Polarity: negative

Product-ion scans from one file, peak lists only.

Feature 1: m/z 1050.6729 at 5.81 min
strong (>30%): 1050.6726

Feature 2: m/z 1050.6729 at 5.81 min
strong (>30%): 265.1480 1050.6749
medium (5-30%): 96.9601

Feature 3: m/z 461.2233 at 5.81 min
strong (>30%): 461.2235

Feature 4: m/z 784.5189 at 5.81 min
strong (>30%): 784.5189

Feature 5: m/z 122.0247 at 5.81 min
strong (>30%): 122.0247

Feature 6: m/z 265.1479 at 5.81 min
strong (>30%): 96.9602 265.1481

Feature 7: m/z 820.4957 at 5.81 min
strong (>30%): 820.4956

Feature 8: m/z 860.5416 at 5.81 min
strong (>30%): 265.1477
medium (5-30%): 96.9601 860.5423

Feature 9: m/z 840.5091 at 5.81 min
strong (>30%): 840.5092

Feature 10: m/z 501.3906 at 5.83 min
strong (>30%): 159.1139 441.3698 501.3916
medium (5-30%): 201.1245 396.3123

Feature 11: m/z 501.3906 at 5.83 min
strong (>30%): 159.1140 441.3699 501.3913
medium (5-30%): 201.1248 396.3131

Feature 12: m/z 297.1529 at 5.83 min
strong (>30%): 183.0124 297.1533

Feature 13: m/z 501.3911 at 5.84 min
strong (>30%): 159.1141 441.3702
medium (5-30%): 201.1249 396.3123

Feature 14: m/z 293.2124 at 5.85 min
strong (>30%): 293.2125

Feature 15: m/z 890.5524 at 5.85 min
strong (>30%): 890.5526

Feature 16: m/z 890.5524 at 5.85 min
strong (>30%): 265.1480
medium (5-30%): 96.9601 890.5540

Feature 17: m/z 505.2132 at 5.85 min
strong (>30%): 505.2133

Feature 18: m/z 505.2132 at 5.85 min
strong (>30%): 505.2133
medium (5-30%): 477.2193

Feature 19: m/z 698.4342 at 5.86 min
strong (>30%): 698.4340

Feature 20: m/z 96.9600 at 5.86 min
strong (>30%): 96.9599
medium (5-30%): 89.0242

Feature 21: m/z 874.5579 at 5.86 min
strong (>30%): 874.5579

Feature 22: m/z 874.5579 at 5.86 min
strong (>30%): 265.1481
medium (5-30%): 96.9601 874.5590

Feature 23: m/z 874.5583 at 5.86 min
strong (>30%): 96.9602 265.1483
weak (<5%): 79.9573

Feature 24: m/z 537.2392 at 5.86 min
strong (>30%): 537.2392

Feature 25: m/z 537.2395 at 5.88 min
strong (>30%): 116.0508 537.2420

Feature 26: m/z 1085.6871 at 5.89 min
strong (>30%): 279.2329 476.2784
medium (5-30%): 1085.6893

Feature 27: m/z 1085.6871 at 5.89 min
strong (>30%): 315.2538 1085.6871
medium (5-30%): 316.2570

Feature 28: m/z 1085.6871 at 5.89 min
strong (>30%): 279.2328 476.2787

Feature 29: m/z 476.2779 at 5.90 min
strong (>30%): 476.2779

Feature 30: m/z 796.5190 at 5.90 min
strong (>30%): 476.2781
medium (5-30%): 477.2814 478.2840 796.5190
